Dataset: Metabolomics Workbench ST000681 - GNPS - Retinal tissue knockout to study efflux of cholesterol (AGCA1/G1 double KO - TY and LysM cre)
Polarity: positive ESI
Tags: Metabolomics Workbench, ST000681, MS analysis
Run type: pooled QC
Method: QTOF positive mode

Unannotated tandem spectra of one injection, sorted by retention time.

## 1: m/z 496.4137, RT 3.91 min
184.0753	4
311.2938	3
391.2799	2
402.3220	2
414.2733	8
436.1698	3
449.3396	27
450.3447	19
461.4123	2
478.2340	2
478.3914	100
496.4189	8

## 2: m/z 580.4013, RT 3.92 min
119.0842	20
184.0716	20
301.1415	29
302.1454	26
311.2979	2
394.3102	2
414.2748	16
429.3017	2
436.1774	3
449.3371	26
450.3413	16
478.2412	3
478.3195	3
478.3907	100
479.3893	4
496.3093	16
496.3451	22
496.4247	13
545.4769	3
562.4972	4
563.3558	4
563.3835	20

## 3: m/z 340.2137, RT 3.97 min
128.0521	21
135.1135	2
149.1344	2
162.0383	3
212.2055	2
303.3067	10
312.3274	51
321.1983	2
321.3134	11
338.2171	6
338.2393	4
338.3425	100
340.2123	38

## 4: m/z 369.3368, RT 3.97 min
85.0635	2
128.0524	12
160.0241	4
162.0354	4
256.2732	3
265.2473	3
303.3032	11
312.3280	58
321.3185	18
323.2270	6
338.2163	8
338.2349	4
338.2675	2
338.3427	100
340.2137	82
340.2680	2
340.3430	12
340.3526	4
340.3914	7

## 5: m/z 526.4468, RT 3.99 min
88.1118	60
312.3269	10
315.3144	17
333.3150	42
338.3400	26
340.2100	18
351.3227	37
361.3101	11
395.3626	11
413.2680	9
415.2747	33
417.3661	13
435.3792	9
439.3441	100
452.3626	10
456.3208	24
456.3713	57
497.2795	15
497.3476	23
497.3986	78
508.4040	9
526.4484	84

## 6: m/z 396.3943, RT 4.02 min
59.0623	100
101.0593	25
129.0556	6
135.1144	3
159.0619	7
172.0312	4
187.1058	7
217.1432	5
239.1367	3
290.2040	9
307.3015	3
325.1602	15
325.2275	10
325.2570	10
325.2806	6
325.3030	13
325.3286	35
351.2248	3
351.2478	7
378.3360	5
379.1987	4
379.2322	14

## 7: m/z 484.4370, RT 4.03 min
101.0606	6
149.0225	26
167.0329	6
175.1345	6
217.1479	5
279.1610	4
325.2669	5
325.3268	16
361.2170	5
377.1324	5
379.2350	4
391.2863	25
396.2076	5
396.2607	53
396.3037	5
396.3734	8
419.3802	6
436.3439	74
436.4015	10
467.3182	22
467.3434	13
484.4370	100

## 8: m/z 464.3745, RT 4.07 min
74.0971	59
149.0224	59
167.0389	4
171.1376	5
279.1582	3
391.2821	20
429.2398	100
429.3197	13
429.3734	9
447.3357	2
464.3730	38

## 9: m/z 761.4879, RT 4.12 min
179.1058	5
219.1743	80
571.3961	15
688.3936	3
744.4572	10
761.4875	100

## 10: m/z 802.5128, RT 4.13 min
59.0625	6
219.1736	33
688.4005	3
744.4601	7
761.4854	83
784.5765	4
802.5125	100

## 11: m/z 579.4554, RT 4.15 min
301.1407	100
307.2259	2
419.3559	10
461.3591	5
479.3830	47
515.4791	2
537.3184	2
537.4105	54
543.4711	4
544.4820	7
561.4928	12
562.4943	17
579.4619	81

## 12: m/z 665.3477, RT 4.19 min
119.0837	3
133.0634	3
184.0723	11
237.1638	4
259.1901	4
301.1393	12
302.1429	11
371.3146	22
562.4344	5
562.4867	3
563.4788	3
580.3033	2
580.4361	100
580.5221	4
665.3466	7

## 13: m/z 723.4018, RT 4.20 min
59.0621	10
133.0639	3
184.0733	7
237.1624	7
241.1743	2
259.1861	2
301.1423	6
302.1451	9
371.3173	21
388.3390	2
411.1719	3
429.2002	2
562.4061	2
562.4927	3
563.4931	3
580.4418	100
580.5303	6
665.3453	20
665.4149	3
665.4657	8
665.5110	3
723.4057	62

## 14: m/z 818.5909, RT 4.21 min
184.0726	24
219.1741	15
728.4605	11
745.4863	87
788.5301	100
800.5826	14
818.5886	83

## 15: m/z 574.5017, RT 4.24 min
149.0223	46
205.0856	37
279.1587	100
401.4112	4
411.3087	2
419.4249	13
437.4360	32
465.4295	8
483.4431	8
521.4566	5
539.4634	14
557.3635	9
557.4621	57

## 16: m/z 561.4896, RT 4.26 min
59.0607	7
171.0609	4
561.4827	100

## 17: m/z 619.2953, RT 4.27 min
171.1137	4
185.1348	3
197.1285	3
199.1510	3
235.1441	3
257.1918	4
283.2065	8
295.2107	7
361.2545	7
427.3038	5
485.3321	6
548.4772	3
561.3781	6
561.4143	6
561.4805	17
561.5043	11
565.3195	5
565.3433	3
565.4032	82
565.4808	16
589.2795	11
619.2978	100

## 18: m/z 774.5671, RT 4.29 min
184.0729	27
647.5121	12
756.5544	100
774.5657	61

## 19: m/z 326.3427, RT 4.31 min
57.0392	4
59.0502	50
60.0839	2
81.0698	3
88.0835	2
117.0850	8
117.0939	6
130.1238	3
175.1325	10
193.1511	5
284.2950	6
303.1909	3
309.2257	64
326.3419	100

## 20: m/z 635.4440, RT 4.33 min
59.0625	14
119.0839	3
279.2327	21
309.2345	3
338.3385	5
405.3864	3
419.3165	5
427.2888	6
443.3184	6
523.4562	14
541.4695	30
559.4723	97
576.3183	3
576.4213	5
576.5014	56
577.3897	57
577.4960	6
594.3218	3
594.4163	42
594.4652	3
594.5050	5
635.4408	100

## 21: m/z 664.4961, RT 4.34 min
88.1131	3
279.2302	10
419.3255	2
427.2831	4
523.4419	4
523.4612	2
541.4639	14
559.4752	59
576.4301	4
576.4775	6
576.5054	20
577.3936	35
577.4719	5
577.4866	2
577.4973	3
594.4195	28
594.4672	6
594.5302	5
635.3597	4
635.4462	100
635.5475	5
664.5020	14

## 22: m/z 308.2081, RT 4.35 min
57.0392	11
87.0501	23
88.1144	15
101.0612	100
123.0728	16
131.0696	12
133.0842	12
139.0587	4
151.0923	13
151.1011	37
159.0706	9
273.1446	6
291.1751	6
291.1955	6
291.2096	43
291.2623	41

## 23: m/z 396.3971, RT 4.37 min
59.0617	26
87.0453	2
101.0587	7
195.1210	2
217.1468	3
251.0472	4
312.3251	100
379.2324	3
380.2394	2
380.2723	16
380.3292	2

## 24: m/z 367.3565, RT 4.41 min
88.1122	54
89.1157	20
324.3262	44
329.0067	3
333.2980	3
346.3069	5
350.3420	100

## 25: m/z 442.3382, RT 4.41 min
59.0504	11
117.0887	5
155.0347	7
175.1313	14
233.1713	4
251.1874	3
322.3035	6
324.3280	40
327.2969	3
346.3059	5
350.3438	100
367.2027	7
367.2314	5
367.2513	15
367.2691	15
367.3283	5
367.3656	25
407.2559	3
407.3755	4
425.3138	52
425.3936	6
442.3387	53

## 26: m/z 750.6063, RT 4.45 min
413.2661	43
512.4435	17
580.5385	14
636.4363	24
695.3646	2
695.5083	100

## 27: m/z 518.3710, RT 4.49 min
159.0640	10
163.0755	9
301.1437	3
321.3179	6
338.3419	46
360.2096	4
360.3228	100
381.3001	7

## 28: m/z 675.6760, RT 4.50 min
159.0641	8
184.0720	38
185.0757	13
186.0740	4
303.3062	4
321.3133	12
338.3424	100
360.2101	3
360.3241	80
381.2988	18
397.2960	3
441.3233	4
483.3654	2
501.3609	2
518.2395	2
518.2883	3
518.3111	3
518.3554	8
518.3873	5
616.1639	3
616.1931	5
675.6771	20

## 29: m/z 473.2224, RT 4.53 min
147.0195	10
147.1161	4
165.0301	8
210.9908	3
229.0016	5
305.0333	4
361.0963	10
417.1600	100
419.3177	3
473.2233	46

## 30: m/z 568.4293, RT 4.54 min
147.0198	5
147.1166	3
165.0298	7
210.9925	2
229.0035	4
305.0352	5
361.0974	11
417.1601	100
473.2208	43
476.3651	8
568.4291	55

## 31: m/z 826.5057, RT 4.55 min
184.0723	8
377.0910	2
447.1648	3
568.4285	2
621.3097	100
638.3394	18
653.3415	17
808.5827	22
826.4963	65

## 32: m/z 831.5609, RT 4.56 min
184.0719	11
231.1750	3
413.2674	5
441.2996	6
608.3406	3
621.3097	58
638.3391	13
653.3358	11
808.5796	41
826.5010	100
826.5872	34
831.5703	16

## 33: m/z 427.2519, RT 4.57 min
149.0237	64
150.0249	61
151.0272	41
167.0330	10
168.0399	10
229.0015	12
265.0742	17
267.2705	11
279.1011	13
280.1557	9
281.1658	11
366.2386	9
366.2603	36
392.0411	9
393.2922	100
393.3800	15
410.2876	12
411.2838	22
411.3274	11
411.3774	46
411.4063	14
427.2468	58

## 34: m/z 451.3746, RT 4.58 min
59.0630	26
60.0637	6
149.0235	8
150.0272	6
169.0348	5
229.0027	9
232.9966	7
247.0123	5
281.0671	5
366.2688	4
393.2965	27
393.3613	17
393.3856	9
410.2931	6
411.3855	48
427.2516	38
427.2933	5
429.2462	46
429.3095	4
429.3424	7
429.3961	8
451.3800	100

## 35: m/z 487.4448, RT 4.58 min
59.0618	13
149.0273	4
150.0221	3
229.0034	4
232.9975	6
247.0212	4
366.2489	3
366.2659	9
393.2950	15
393.3130	4
393.3700	16
410.2908	5
411.3253	4
411.3839	40
427.2570	40
427.2911	5
429.2278	13
429.2531	20
429.2962	3
429.3652	6
429.3909	6
451.3802	100

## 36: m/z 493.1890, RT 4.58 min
102.1287	11
147.1134	5
149.0208	6
159.0785	6
223.0520	18
241.0607	6
247.0151	5
366.2626	7
366.3850	10
393.2917	18
393.3156	9
393.3761	21
411.3781	16
411.3940	12
427.2588	27
427.3188	8
429.2493	23
451.3745	100
487.3155	8
487.3543	5
487.4528	6
493.1942	50

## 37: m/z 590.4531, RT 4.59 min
118.1203	10
223.0536	23
241.0583	17
301.1292	9
393.2943	19
393.3860	10
411.3837	32
427.2543	34
427.3290	14
429.2384	30
429.3080	10
429.3760	15
433.1647	15
449.9409	9
451.2758	9
451.3248	13
451.3817	83
476.3080	11
487.3182	16
493.1972	93
493.3685	12
590.4541	100

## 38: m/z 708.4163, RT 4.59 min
88.1124	23
223.0541	2
451.3725	2
453.1208	2
493.1996	2
509.1862	7
565.2528	4
590.4556	7
621.3152	28
626.4210	9
643.2947	75
643.4362	3
708.4206	100

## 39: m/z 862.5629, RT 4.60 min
184.0743	7
509.1848	3
590.4408	2
621.3132	14
626.4136	3
643.2974	38
708.4155	100
772.5506	33

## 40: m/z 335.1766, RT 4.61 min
57.0699	22
59.0625	52
149.0190	89
159.0809	12
214.9901	43
215.1546	100
243.1644	91
271.2043	80
292.9932	33

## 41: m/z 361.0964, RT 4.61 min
57.0715	8
131.0847	13
147.0185	11
149.0257	33
159.0809	14
163.0733	35
164.0778	26
213.1666	8
215.1443	11
223.0470	10
241.0615	6
243.1721	6
271.2048	25
279.1070	9
283.1478	6
295.1473	6
301.1412	10
335.1283	100
335.1623	10
335.1709	15
335.1838	10
335.2269	17

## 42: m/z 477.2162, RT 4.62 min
147.1159	2
215.1426	4
223.0512	6
229.0018	3
271.2048	7
279.1134	10
305.0327	5
335.1770	16
361.0966	14
417.1596	100

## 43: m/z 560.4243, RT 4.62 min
88.1125	4
215.1426	3
223.0508	6
243.1743	3
249.0662	3
271.2068	8
279.1149	12
305.0341	8
305.1289	7
335.1778	23
361.0992	15
361.1909	18
415.8438	2
417.1602	100
417.2577	13
473.3171	31
477.2330	3
490.4188	2
560.4171	8

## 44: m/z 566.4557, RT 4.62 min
104.1068	6
184.0719	4
215.1427	4
223.0486	5
249.0671	2
271.2017	3
279.1160	8
305.0322	4
305.1330	5
335.1806	12
361.1032	12
361.1939	17
417.1571	74
417.2585	10
473.3217	22
477.3703	3
510.1945	12
543.4130	2
560.4283	14
560.4724	2
560.4918	2
566.4564	100

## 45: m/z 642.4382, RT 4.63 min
184.0746	3
417.1581	6
473.3167	3
510.1956	3
560.4268	2
566.2540	4
566.4556	24
592.4730	100
625.3196	17
625.4138	3

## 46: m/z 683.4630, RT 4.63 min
184.0730	50
500.4473	2
510.1894	5
511.1918	7
566.2558	2
566.4528	3
567.2563	7
592.4706	14
621.3063	2
622.3121	11
623.3181	63
624.4329	3
625.3246	4
661.2719	3
661.5294	100

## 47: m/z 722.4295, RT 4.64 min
101.1070	2
102.1277	20
184.0738	1
279.1140	1
453.1240	1
455.1325	1
500.4462	1
509.1857	3
510.1891	3
511.1900	4
565.2468	2
566.2463	1
567.2573	3
592.4745	2
621.3113	34
622.3183	3
623.3185	20
624.4409	2
661.5293	17
683.3822	2
683.5079	7
722.4281	100

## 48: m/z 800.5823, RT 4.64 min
184.0726	29
509.1835	5
565.2464	3
621.3116	54
623.3154	8
661.5311	7
683.5129	2
722.4298	96
782.5681	100
800.5809	90

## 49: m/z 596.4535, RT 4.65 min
151.0750	5
215.1426	4
223.0510	22
241.0633	4
271.2061	6
279.1151	12
335.1805	8
397.0598	5
417.3716	8
453.1228	19
509.1863	74
565.2484	100
596.4566	4

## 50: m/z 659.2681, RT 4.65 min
151.0769	4
223.0519	9
241.0666	1
271.2056	3
279.1170	5
335.1802	4
397.0637	2
417.3739	9
453.1253	11
509.1854	42
543.3965	2
561.4814	1
565.2491	63
596.4606	8
659.2672	100

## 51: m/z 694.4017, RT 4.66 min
74.0978	7
579.5353	18
621.3108	2
679.3653	100
694.4005	54

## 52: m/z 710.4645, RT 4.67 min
88.1130	42
89.1162	12
579.5332	42
621.3123	5
622.3126	6
679.3675	62
694.4022	100
694.5477	10

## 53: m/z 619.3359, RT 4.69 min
159.0783	2
223.0514	28
241.0630	4
279.1160	5
397.0608	6
453.1250	16
509.1843	100

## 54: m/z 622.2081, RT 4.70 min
215.1427	6
216.1462	5
223.0519	18
224.0551	9
241.0628	3
271.2063	11
272.2096	15
279.1152	18
280.1187	15
335.1783	18
336.1815	22
397.0622	5
398.0652	5
433.1562	4
434.1586	7
453.1241	21
454.1273	31
509.1862	54
510.1892	100
565.2496	19
566.2515	72
620.3337	5

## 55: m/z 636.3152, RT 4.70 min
215.1426	5
216.1456	4
223.0502	32
224.0550	16
241.0629	5
271.2057	7
272.2090	8
279.1147	17
280.1170	15
297.1254	4
335.1788	4
336.1830	6
397.0608	7
398.0642	8
433.1563	8
434.1567	12
453.1240	22
454.1275	39
509.1838	31
510.1905	91
566.2510	26
622.3152	100

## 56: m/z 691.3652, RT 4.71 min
71.0617	7
184.0724	32
223.0522	2
280.1124	2
455.1308	5
456.1337	5
509.1916	6
511.1944	11
512.1936	21
565.2480	4
567.2538	7
568.2563	14
621.3110	41
623.3146	3
624.3214	100
641.3442	11
666.3664	75
691.3680	19

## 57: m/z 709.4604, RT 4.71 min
88.1126	100
89.1156	22
184.0731	28
621.3055	19
624.3198	23
666.3624	18
691.3682	8
691.5361	25
699.5468	80
707.1610	6

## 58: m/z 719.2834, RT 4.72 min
184.0728	20
699.5452	4
709.4184	100
719.2780	14

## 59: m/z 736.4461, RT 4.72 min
116.1431	7
184.0728	33
699.5463	3
701.5665	3
709.4215	100
719.2773	35
719.3960	3
719.5698	68
736.4502	8

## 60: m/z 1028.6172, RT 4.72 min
184.0715	3
391.2885	3
509.1810	3
565.2413	6
621.3087	100
638.3362	57
643.2988	2
695.5027	66
699.5396	3
701.5669	3
709.4178	56
719.2776	17
719.5674	42
736.4415	9
737.2820	3
880.5120	46
1028.6116	17

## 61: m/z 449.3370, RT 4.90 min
59.0622	100
137.0582	2
149.0228	14
279.1617	3
385.3437	5
391.2881	13
399.3570	4
403.3559	4
417.3687	5
419.3162	16
419.3514	2
427.3593	4
445.2799	3
445.3696	28
445.4173	2
449.3387	29

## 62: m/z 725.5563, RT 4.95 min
165.0895	3
184.0722	49
335.1248	6
385.3011	3
413.2722	3
431.3890	6
452.3651	3
505.3570	6
512.3604	2
512.4714	7
519.3423	2
610.4658	4
610.5070	2
615.4278	46
615.4975	2
625.3228	2
625.4153	73
642.4383	44
642.5109	6
642.5566	3
643.2819	2
725.5597	100

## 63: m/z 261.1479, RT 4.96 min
59.0621	3
98.9755	4
132.1353	17
143.1147	36
143.1539	100
177.0060	5
